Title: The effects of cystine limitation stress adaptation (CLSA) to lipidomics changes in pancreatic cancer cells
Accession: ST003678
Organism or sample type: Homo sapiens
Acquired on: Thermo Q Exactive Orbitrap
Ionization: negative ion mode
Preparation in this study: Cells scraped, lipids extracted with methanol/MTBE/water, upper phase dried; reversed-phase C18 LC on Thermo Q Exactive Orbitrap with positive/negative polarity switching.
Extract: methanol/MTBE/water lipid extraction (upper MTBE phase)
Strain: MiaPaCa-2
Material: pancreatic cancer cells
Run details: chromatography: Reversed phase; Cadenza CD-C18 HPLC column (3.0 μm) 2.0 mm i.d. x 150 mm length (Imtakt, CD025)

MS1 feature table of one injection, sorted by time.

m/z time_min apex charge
144.0464 16.24 1.7e5 -
423.1876 16.24 1.3e5 -
419.1559 16.24 1.0e5 -
331.1766 16.24 8.5e4 -
168.9902 16.24 7.5e4 -
283.1553 16.24 6.8e4 -
447.0276 16.24 6.2e4 -
505.1922 16.24 5.4e4 -
461.2034 16.29 1.6e5 -
384.9358 16.29 1.3e5 -
277.1293 16.29 1.2e5 -
413.3641 16.29 1.2e5 -
459.2239 16.29 1.1e5 -
311.9749 16.29 9.8e4 -
577.2876 16.29 9.5e4 -
419.0328 16.29 9.2e4 -
503.1749 16.29 8.9e4 -
561.2567 16.29 8.8e4 -
247.0008 16.29 8.7e4 -
310.9312 16.29 8.4e4 -
591.2662 16.29 8.1e4 -
443.1927 16.29 7.9e4 -
472.8824 16.29 7.9e4 -
376.1701 16.29 7.6e4 -
255.1240 16.29 7.3e4 -
385.1870 16.29 6.9e4 -
501.1970 16.29 6.6e4 -
269.1759 16.29 6.0e4 -
194.9892 16.34 4.0e5 -
855.5097 16.34 2.3e5 1
475.1817 16.34 9.8e4 -
225.1137 16.34 9.4e4 -
405.1405 16.34 8.3e4 -
172.0988 16.34 8.0e4 -
293.1760 16.34 7.0e4 -
365.1819 16.40 1.0e5 -
453.3955 16.40 9.1e4 -
469.0298 16.40 8.8e4 -
857.5244 16.43 3.4e5 -
942.5552 16.43 2.5e5 1
421.2084 16.43 1.2e5 -
487.2187 16.43 8.2e4 -
351.0088 16.43 8.1e4 -
833.5152 16.43 7.4e4 -
444.9729 16.43 7.1e4 -
202.0809 16.43 6.7e4 -
474.8796 16.49 1.5e5 -
241.1450 16.49 1.3e5 -
439.4159 16.49 1.2e5 -
231.1242 16.49 1.0e5 -
590.4202 16.54 3.5e5 -
617.4212 16.54 2.5e5 -
276.0349 16.54 1.8e5 -
693.4537 16.54 1.6e5 -
787.5270 16.59 4.7e5 -
816.5053 16.62 5.2e5 1
926.5954 16.62 4.7e5 -
819.5066 16.62 3.6e5 -
154.9753 16.62 2.9e5 -
163.0410 16.62 9.2e4 -
643.4368 16.67 3.9e5 -
391.1616 16.72 3.1e5 -
173.1191 16.72 1.7e5 -
245.1395 16.72 7.4e4 -
389.1454 16.72 6.7e4 -
773.5236 16.75 1.6e5 -
323.0140 16.79 2.3e5 -
169.0878 16.79 2.2e5 -
146.0549 16.79 1.8e5 -
439.4162 16.79 1.6e5 -
902.5875 16.79 1.3e5 -
505.2654 16.79 7.5e4 -
419.0327 16.79 7.4e4 -
373.1508 16.83 2.2e5 -
329.1244 16.83 1.7e5 -
447.2240 16.83 1.6e5 -
537.2551 16.83 1.2e5 -
253.1446 16.83 1.2e5 -
150.0027 16.83 6.1e4 -
772.5178 16.88 4.0e5 -
190.9292 16.88 2.4e5 -
377.1458 16.88 1.8e5 -
203.0568 16.88 1.4e5 -
299.1502 16.88 1.3e5 -
285.0982 16.88 1.2e5 -
285.1344 16.88 1.2e5 -
427.3796 16.88 1.2e5 -
189.0775 16.88 1.2e5 -
178.9785 16.88 1.1e5 -
421.2084 16.88 1.1e5 -
271.0823 16.88 1.0e5 -
313.1295 16.88 1.0e5 -
445.2081 16.88 1.0e5 -
253.1082 16.88 6.5e4 -
275.1501 16.88 5.8e4 -
421.1720 16.88 5.5e4 -
244.9856 16.92 2.7e5 -
918.5526 16.92 2.3e5 -
669.4519 16.92 2.3e5 -
318.1279 16.92 1.4e5 -
